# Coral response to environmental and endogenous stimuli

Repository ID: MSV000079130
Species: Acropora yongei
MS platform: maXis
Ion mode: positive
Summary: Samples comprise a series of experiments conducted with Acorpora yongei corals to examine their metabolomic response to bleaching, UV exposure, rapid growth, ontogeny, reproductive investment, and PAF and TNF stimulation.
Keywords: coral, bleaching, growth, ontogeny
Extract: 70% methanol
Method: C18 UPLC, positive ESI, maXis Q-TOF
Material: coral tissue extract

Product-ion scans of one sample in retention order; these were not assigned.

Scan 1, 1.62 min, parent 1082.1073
115.053=9
117.066=10
143.077=8
144.080=100
145.085=22
155.061=8
161.108=65
162.115=7
245.130=9
257.078=9
770.668=7
874.634=9
882.686=10
925.879=11

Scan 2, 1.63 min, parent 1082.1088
107.964=9
115.053=7
117.059=9
144.080=100
144.109=9
145.082=14
157.083=6
161.107=69
162.109=7
257.059=7
922.002=7
946.050=7
978.876=6
1057.932=5

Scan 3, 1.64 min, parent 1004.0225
251.108=21
353.964=23
600.957=15
891.803=27
901.809=18
921.971=14
922.020=18
937.652=15
943.990=100
944.147=16
944.704=13
944.759=23
945.003=30
945.978=22

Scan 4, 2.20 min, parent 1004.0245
107.962=18
209.073=15
335.152=18
821.785=13
829.987=10
903.681=14
905.644=5
927.073=6
943.988=100
944.263=14
944.986=39
945.975=12
947.128=6
948.316=6

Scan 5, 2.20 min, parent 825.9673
267.963=14
381.047=8
501.811=9
557.452=13
615.791=16
660.073=13
712.729=8
825.968=100

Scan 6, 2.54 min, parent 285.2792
119.035=15
120.031=13
136.062=100
137.059=13
158.044=11
170.967=13
173.944=15
200.907=10
244.912=15
254.103=10
254.922=10
262.934=21
267.208=11
270.959=13

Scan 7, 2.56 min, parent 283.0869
94.037=10
113.963=10
119.033=9
121.095=8
130.090=9
136.062=100
136.931=9
180.953=9
184.020=9
184.985=9
211.978=8
213.930=9
272.968=12
274.888=7

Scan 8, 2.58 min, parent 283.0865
119.035=15
136.061=100
137.066=17
139.152=5
184.888=5
185.137=6
193.120=4
215.893=6
216.092=4
216.947=4
226.923=5
230.946=6
234.934=4
280.932=4

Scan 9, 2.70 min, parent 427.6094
112.050=100
136.062=73
141.098=15
184.069=19
197.126=15
201.887=16
216.087=42
217.097=24
293.880=16
332.074=27
343.658=15
380.962=18
381.821=15
389.720=22

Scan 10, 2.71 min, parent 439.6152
127.051=10
136.061=100
137.061=14
152.060=12
158.048=7
184.071=14
216.087=16
217.087=11
242.154=8
244.115=9
248.971=7
289.685=9
323.176=9
385.727=8

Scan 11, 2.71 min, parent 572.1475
112.047=23
127.073=13
135.027=17
152.056=100
153.040=13
153.994=14
207.076=23
212.045=15
215.098=14
284.137=14
323.059=17
364.929=14
393.079=16
508.188=12

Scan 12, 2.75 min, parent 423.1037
112.049=100
127.049=23
129.102=65
136.061=80
158.988=23
168.073=25
172.069=23
216.083=38
228.906=23
305.055=38
314.209=30
333.395=24
354.189=24
385.081=23

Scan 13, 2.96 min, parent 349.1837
117.073=13
139.030=13
159.096=12
194.075=13
196.046=13
203.014=12
230.076=14
230.130=13
230.154=14
254.109=13
254.906=13
288.126=14
331.200=14
349.182=100

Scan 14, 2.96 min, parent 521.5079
376.883=21
395.488=24
424.475=32
433.478=32
437.235=24
441.493=25
442.490=33
442.522=22
451.491=100
479.272=22
480.478=22
498.492=34
503.488=20
507.490=25

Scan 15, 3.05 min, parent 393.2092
139.985=9
144.116=9
149.019=13
167.014=9
201.119=9
207.041=11
214.886=10
217.056=9
251.837=11
269.069=10
277.935=10
283.154=11
289.218=11
393.208=100

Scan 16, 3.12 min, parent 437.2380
117.056=10
133.058=11
149.082=10
197.101=11
220.071=10
240.087=14
269.173=12
281.219=11
305.911=14
306.106=11
315.374=13
366.695=11
370.910=10
437.235=100

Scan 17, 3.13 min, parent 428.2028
116.067=21
119.082=21
124.997=22
129.105=20
158.091=21
184.071=100
238.120=20
265.954=20
311.049=21
318.151=20
331.073=22
338.996=20
341.249=20
349.702=22

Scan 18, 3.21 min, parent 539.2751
129.104=30
136.073=21
295.120=20
365.891=25
366.249=29
416.772=20
424.511=21
451.491=31
480.475=41
489.485=28
498.494=53
498.986=29
499.021=21
507.494=100

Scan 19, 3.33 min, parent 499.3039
120.076=60
161.123=60
271.149=52
289.147=74
293.202=60
305.702=100
307.225=51
325.172=60
341.194=64
352.199=61
370.192=92
388.794=59
399.755=55
489.203=58

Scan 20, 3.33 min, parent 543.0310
111.079=23
136.076=23
160.074=23
381.195=43
424.471=38
444.865=23
475.340=28
480.483=47
489.491=42
498.492=100
498.988=59
507.501=77
507.998=39
520.019=24

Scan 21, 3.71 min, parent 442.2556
97.066=14
98.983=17
135.047=15
160.954=13
182.157=15
184.072=100
197.042=13
227.079=13
257.177=31
259.193=21
307.040=13
314.869=13
382.148=14
384.259=14

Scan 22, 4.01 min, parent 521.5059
137.100=34
222.113=30
404.997=30
406.500=36
415.854=32
422.221=30
433.985=31
442.999=30
452.813=30
465.782=31
470.869=28
498.487=100
500.030=30
507.506=35

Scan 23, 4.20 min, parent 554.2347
119.961=12
137.059=15
149.104=9
179.107=11
203.177=20
232.175=12
249.184=29
277.178=100
278.186=28
279.183=12
351.218=79
352.220=11
355.134=8
369.232=9

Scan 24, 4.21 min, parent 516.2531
128.042=15
130.031=13
152.988=15
167.068=13
202.069=13
207.101=14
309.167=21
338.930=13
343.168=14
345.109=16
345.916=16
368.844=13
382.031=17
516.252=100

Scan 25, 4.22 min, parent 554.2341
137.060=23
149.019=18
207.121=16
213.139=18
232.175=16
249.181=19
252.200=19
276.060=16
277.181=100
351.218=38
352.218=20
369.235=28
386.067=18
469.195=16

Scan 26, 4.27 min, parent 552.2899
95.011=14
105.110=20
137.129=12
184.075=100
186.080=22
277.180=11
328.944=11
342.059=11
385.145=10
393.383=12
396.812=10
426.058=12
434.881=12
451.983=11

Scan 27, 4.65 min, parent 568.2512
111.043=6
137.060=10
138.058=6
165.092=6
231.180=6
242.039=5
249.185=9
277.180=100
278.183=10
351.216=39
352.216=13
364.211=9
383.243=17
384.261=5

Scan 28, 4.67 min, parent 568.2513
137.062=19
196.035=13
231.169=19
276.169=13
277.181=100
278.181=30
291.905=14
351.219=55
352.151=15
375.173=14
383.238=20
403.876=13
503.202=16
507.080=14

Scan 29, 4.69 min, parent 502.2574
137.131=61
144.066=62
150.129=63
162.022=100
167.073=59
179.056=61
197.143=57
318.031=60
341.193=79
353.916=54
403.129=59
468.251=57
486.251=62
487.264=62

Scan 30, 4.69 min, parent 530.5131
159.119=25
214.154=21
366.146=29
368.160=21
456.237=34
474.258=26
475.261=22
476.253=100
477.253=63
494.271=41
495.261=24
504.245=24
507.497=22
528.232=33

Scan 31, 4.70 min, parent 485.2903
158.081=7
319.242=11
337.254=37
338.256=7
355.263=4
412.284=100
413.287=29
414.290=5
430.293=33
431.298=16
448.310=6
458.265=4
466.312=8
474.257=6

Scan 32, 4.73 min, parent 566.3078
151.033=7
158.960=6
184.073=100
185.075=19
277.177=11
293.055=7
293.134=9
293.164=7
351.217=14
362.848=8
366.070=6
373.221=6
392.960=7
434.441=7

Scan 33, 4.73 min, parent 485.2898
104.107=78
139.108=44
157.017=57
197.045=47
197.073=42
243.043=46
259.086=54
295.058=45
312.166=48
341.187=43
350.889=45
410.901=48
412.284=100
483.265=52

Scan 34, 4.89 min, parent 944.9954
115.049=69
120.074=72
136.075=51
170.068=53
186.088=54
230.109=56
313.183=51
560.312=64
601.294=58
675.263=63
716.762=48
806.991=51
944.988=94
945.008=100

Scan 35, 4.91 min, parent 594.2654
106.047=20
137.056=18
257.184=20
275.162=23
285.184=33
303.194=100
304.199=78
350.893=20
377.231=64
378.239=31
390.218=27
410.253=18
425.249=19
587.061=20

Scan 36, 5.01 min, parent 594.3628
104.105=50
120.057=20
169.124=22
183.120=19
260.061=19
303.194=73
377.233=47
385.860=19
393.162=21
473.117=20
473.966=23
503.881=21
577.385=27
594.364=100

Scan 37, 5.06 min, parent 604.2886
105.110=21
107.049=21
109.067=19
145.104=19
177.097=20
179.105=19
179.148=21
184.073=100
186.015=19
252.121=21
362.269=21
401.271=37
419.335=22
541.253=20

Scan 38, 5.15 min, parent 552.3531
104.107=56
132.101=17
189.054=18
311.151=17
358.875=19
379.220=16
391.884=16
405.810=16
419.201=16
427.381=17
480.474=17
534.336=100
535.343=42
552.353=91

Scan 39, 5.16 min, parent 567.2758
331.104=10
357.112=11
382.350=11
389.944=11
413.176=12
427.180=15
429.175=18
439.156=81
440.158=49
441.173=100
442.175=27
548.257=13
565.248=10
567.274=30

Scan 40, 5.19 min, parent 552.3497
104.106=36
124.995=15
133.099=14
178.108=21
184.072=100
273.701=15
326.178=14
362.211=13
380.050=17
410.494=13
415.899=14
422.184=14
534.348=30
535.343=17

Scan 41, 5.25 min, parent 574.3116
104.110=27
107.970=8
123.085=9
140.142=11
145.100=9
160.989=10
184.073=100
185.073=12
261.111=9
367.173=10
385.196=8
445.251=8
448.206=38
449.213=9

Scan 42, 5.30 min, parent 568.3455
104.107=20
124.043=13
125.025=13
132.102=88
156.053=16
184.073=13
234.139=21
306.153=100
307.159=16
361.208=73
362.219=19
441.171=15
442.242=42
443.252=28

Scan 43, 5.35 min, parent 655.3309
97.030=51
127.039=58
133.102=51
145.050=57
145.103=30
155.071=44
159.117=36
161.130=44
173.130=43
201.078=58
215.181=32
239.178=37
257.191=31
331.227=100

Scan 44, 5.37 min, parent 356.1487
131.087=22
146.024=19
156.036=74
158.996=37
219.014=29
219.054=24
228.058=51
233.029=25
237.062=53
275.123=100
293.055=54
311.062=30
313.145=43
356.147=62

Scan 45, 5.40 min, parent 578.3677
104.106=44
105.115=13
132.100=33
175.051=10
176.089=12
177.100=12
178.111=14
184.073=60
371.206=10
433.347=13
560.361=93
561.360=29
575.508=13
578.366=100

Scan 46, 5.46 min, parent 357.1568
131.001=32
147.029=37
156.035=100
158.998=37
182.033=23
194.093=21
219.051=28
228.056=56
237.062=30
276.130=79
293.054=40
311.067=45
315.160=36
357.156=35

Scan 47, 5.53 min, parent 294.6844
115.967=15
117.996=18
124.998=15
126.097=18
131.120=19
147.118=19
179.146=29
184.075=100
191.143=16
213.171=16
225.935=17
235.135=15
251.916=15
261.172=17

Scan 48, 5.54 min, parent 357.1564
117.074=32
143.000=28
147.032=66
156.037=33
195.102=48
219.017=43
219.051=70
227.023=32
228.053=79
276.128=100
293.055=88
311.068=75
333.242=34
357.160=47

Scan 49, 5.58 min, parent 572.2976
109.100=13
117.069=12
129.052=15
131.084=19
133.100=11
145.101=20
171.114=21
173.017=11
183.116=15
201.162=20
271.243=10
387.291=100
388.291=21
388.453=10

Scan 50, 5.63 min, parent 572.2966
106.046=17
109.098=16
124.100=18
129.054=17
145.100=17
187.151=27
201.163=33
209.125=17
215.180=21
229.190=27
295.240=24
387.287=100
388.291=37
439.388=21

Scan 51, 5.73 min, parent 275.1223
98.975=15
99.986=15
112.991=29
131.001=100
133.099=16
147.032=48
149.013=30
156.035=58
158.995=23
177.015=15
189.012=14
191.024=17
194.940=17
201.009=20

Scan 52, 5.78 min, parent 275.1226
93.071=12
97.028=15
98.976=28
105.071=12
112.990=14
117.070=11
124.991=11
128.024=11
131.002=100
149.013=22
156.036=16
158.995=26
167.024=14
219.020=14

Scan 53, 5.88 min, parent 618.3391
175.149=23
230.100=14
251.095=12
260.047=12
317.239=18
319.192=12
359.293=16
377.307=15
390.318=14
413.317=13
415.318=13
433.328=100
434.329=15
534.279=13

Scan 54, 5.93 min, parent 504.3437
104.107=100
105.108=19
117.054=19
124.998=38
184.072=70
285.131=18
316.875=20
319.889=28
356.831=17
389.229=18
395.125=18
432.138=17
433.165=17
504.344=27

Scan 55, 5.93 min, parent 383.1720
107.085=22
147.030=27
156.037=68
158.992=27
191.038=30
197.098=21
219.052=29
228.056=60
259.050=23
270.923=22
293.056=21
302.147=100
311.059=29
383.175=65

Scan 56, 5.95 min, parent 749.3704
269.131=13
285.238=16
337.159=13
350.834=16
380.247=15
383.230=14
403.244=13
460.869=15
568.786=16
579.328=16
638.818=13
678.354=15
692.285=13
749.369=100

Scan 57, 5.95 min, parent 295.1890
105.021=21
109.066=18
121.101=23
123.085=20
123.120=19
133.063=19
137.058=100
149.099=22
155.006=18
156.033=26
156.967=20
194.999=18
239.042=18
251.155=21

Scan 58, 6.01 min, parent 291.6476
97.962=28
104.108=33
112.992=32
125.000=53
131.000=31
181.025=33
184.072=77
198.977=22
199.062=24
227.136=25
230.980=23
240.099=100
253.108=44
279.140=22

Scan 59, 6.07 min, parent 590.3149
98.985=10
104.107=18
123.114=8
125.004=9
146.981=11
184.073=100
185.076=9
209.079=8
349.270=9
387.290=8
405.296=30
528.412=9
531.243=66
532.252=10

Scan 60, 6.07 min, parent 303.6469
104.106=32
112.993=35
124.025=27
139.002=34
169.018=22
180.963=22
184.073=100
212.238=35
227.190=26
234.133=23
240.031=29
241.108=25
243.786=24
277.109=29

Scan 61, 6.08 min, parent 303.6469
104.106=85
119.084=18
125.000=28
136.934=17
158.035=20
166.062=17
180.960=27
181.026=21
184.072=100
192.954=25
210.967=29
212.242=20
240.097=18
296.052=27

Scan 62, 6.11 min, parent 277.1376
99.033=15
107.087=15
109.022=28
127.035=17
131.000=67
132.004=21
141.029=15
147.032=25
149.012=31
152.062=16
156.035=100
166.088=25
217.037=15
227.028=15

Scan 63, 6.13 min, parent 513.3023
104.111=8
105.106=8
107.080=7
132.101=8
153.116=8
181.081=8
184.069=7
188.158=7
259.202=9
311.141=7
327.113=7
509.454=7
510.319=7
513.304=100

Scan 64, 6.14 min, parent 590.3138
146.982=100
184.074=18
387.288=44
401.066=11
405.298=42
409.275=35
410.268=12
485.266=14
503.272=20
505.204=20
531.236=23
533.264=64
534.259=32
588.372=15

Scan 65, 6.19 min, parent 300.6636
104.106=100
119.086=37
125.060=32
132.102=52
150.119=31
159.116=29
169.080=30
170.169=31
177.131=29
187.151=31
196.135=53
218.042=31
250.046=29
271.132=32

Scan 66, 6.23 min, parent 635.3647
166.061=6
252.959=7
265.133=6
300.136=8
313.155=6
334.941=7
363.288=6
366.131=6
369.205=100
369.246=10
370.206=25
371.213=29
372.199=7
482.308=6

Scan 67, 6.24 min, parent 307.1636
104.106=39
109.098=25
112.990=46
121.020=21
136.929=35
158.139=25
162.946=34
167.045=28
180.959=24
184.075=100
198.969=20
199.941=24
209.940=25
240.029=23

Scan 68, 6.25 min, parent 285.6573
86.095=28
104.107=61
110.014=28
131.001=30
136.932=44
158.033=32
184.073=100
192.955=36
209.056=28
211.949=29
240.101=33
245.105=28
247.103=27
274.123=28

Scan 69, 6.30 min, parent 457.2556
181.084=11
211.055=8
214.915=9
251.123=9
290.153=8
297.906=8
298.889=8
300.095=8
312.666=9
331.151=100
332.156=20
388.837=7
423.171=8
449.870=8

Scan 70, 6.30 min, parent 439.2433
95.090=12
98.983=23
125.100=16
125.127=14
127.147=13
142.031=13
147.012=12
181.164=17
188.983=13
189.013=17
293.171=14
310.905=12
397.225=13
439.245=100

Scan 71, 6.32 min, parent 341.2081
93.069=55
117.071=51
122.097=57
134.097=100
149.133=53
161.136=54
184.133=54
186.127=57
195.113=56
197.095=57
201.164=64
216.165=62
235.850=58
236.859=65

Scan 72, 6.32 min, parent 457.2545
95.082=15
96.014=13
133.101=16
161.125=12
161.958=14
209.078=13
219.068=13
251.120=13
288.876=13
331.150=100
331.215=13
332.154=33
341.197=14
364.210=13

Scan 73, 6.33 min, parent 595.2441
184.071=16
264.967=42
267.090=13
282.982=25
283.975=13
295.205=15
300.988=15
307.186=12
331.214=20
341.210=12
357.013=20
375.024=16
443.296=13
595.242=100

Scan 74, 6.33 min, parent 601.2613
184.122=8
193.120=8
209.128=8
245.042=8
270.986=8
335.221=8
342.226=9
345.011=8
373.259=8
423.236=17
430.158=9
453.193=9
486.086=8
601.261=100

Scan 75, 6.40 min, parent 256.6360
118.922=29
136.932=100
137.136=16
154.941=81
158.116=15
161.133=16
162.945=36
180.960=26
189.081=20
192.953=33
198.969=42
210.965=52
228.978=24
237.129=16

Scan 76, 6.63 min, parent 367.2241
95.067=47
101.950=49
111.115=66
119.084=100
130.079=48
131.092=60
149.090=47
167.001=49
197.089=46
209.079=46
216.171=67
219.175=48
277.083=51
314.220=48

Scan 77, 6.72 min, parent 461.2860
145.105=7
155.004=8
169.044=6
173.084=7
203.042=6
251.089=8
251.121=6
252.134=11
256.144=5
322.065=6
333.168=100
334.167=27
348.167=5
365.134=7

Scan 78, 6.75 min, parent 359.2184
95.084=22
101.062=18
117.067=17
119.084=21
134.093=18
163.046=18
175.024=17
203.044=29
211.078=18
215.107=18
222.015=18
223.173=20
231.098=100
296.339=18

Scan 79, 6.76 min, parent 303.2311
105.068=34
107.084=47
117.071=100
119.086=44
121.100=33
129.069=36
130.079=19
131.085=24
133.100=44
145.102=35
157.099=37
184.123=29
189.164=31
207.121=19

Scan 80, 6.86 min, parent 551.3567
124.090=13
184.074=35
187.018=11
215.032=10
341.292=19
350.286=10
443.260=13
445.252=12
461.233=10
495.908=11
548.293=12
548.385=10
549.300=10
551.353=100

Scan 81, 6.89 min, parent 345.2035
105.068=33
106.072=15
117.070=31
121.104=16
122.100=16
133.100=15
144.093=16
150.088=15
156.093=18
157.102=34
171.108=18
173.097=18
196.135=17
219.097=100

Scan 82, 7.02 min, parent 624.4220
184.072=100
185.075=20
191.059=13
234.175=12
238.079=20
254.111=13
325.222=11
350.837=13
407.749=15
409.225=11
416.833=15
483.366=14
522.354=12
621.402=13

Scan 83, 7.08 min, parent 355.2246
107.082=100
114.953=55
117.070=79
122.098=49
131.087=58
133.100=69
134.096=79
136.115=53
143.083=49
157.095=47
159.115=87
161.128=80
198.127=48
241.191=50

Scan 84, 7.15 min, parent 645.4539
104.106=54
105.109=18
107.964=38
109.064=20
132.101=33
184.073=29
313.120=18
321.215=16
355.220=16
385.165=22
427.933=15
533.387=18
643.411=17
645.451=100

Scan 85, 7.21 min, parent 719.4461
121.027=4
164.080=4
193.083=2
213.125=5
233.116=3
244.107=2
245.115=100
246.117=18
247.120=3
353.207=5
354.215=3
371.219=61
372.222=14
373.227=3

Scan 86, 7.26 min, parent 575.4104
171.027=15
195.064=14
219.213=13
246.119=14
267.124=12
309.955=15
345.017=17
367.198=15
393.337=22
403.305=14
440.290=13
502.899=12
513.365=13
575.410=100

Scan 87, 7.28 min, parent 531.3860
104.107=11
173.086=10
249.166=9
270.176=10
303.098=8
307.235=13
309.129=9
377.265=11
396.246=12
396.951=9
436.294=12
447.333=8
448.845=8
531.385=100

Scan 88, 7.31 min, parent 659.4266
133.083=1
184.077=1
329.142=1
329.209=17
330.206=3
331.218=1
345.923=2
351.188=1
353.208=100
353.263=1
354.212=20
355.217=4
371.194=1
523.223=1

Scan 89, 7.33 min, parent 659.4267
184.071=6
219.131=5
304.896=4
329.208=18
330.209=11
353.208=100
353.266=4
354.212=14
354.313=4
355.215=6
398.149=4
429.256=4
572.170=4
574.381=5

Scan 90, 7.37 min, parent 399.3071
123.008=12
149.097=11
149.121=16
189.018=11
213.081=12
213.930=11
221.085=11
226.908=12
244.918=13
275.162=13
276.173=11
338.132=12
357.143=12
399.310=100

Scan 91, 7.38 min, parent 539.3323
109.106=17
113.060=18
115.070=16
125.136=17
137.132=19
200.953=27
292.266=20
309.353=18
367.320=100
368.329=20
368.358=24
401.253=18
404.488=19
507.497=17
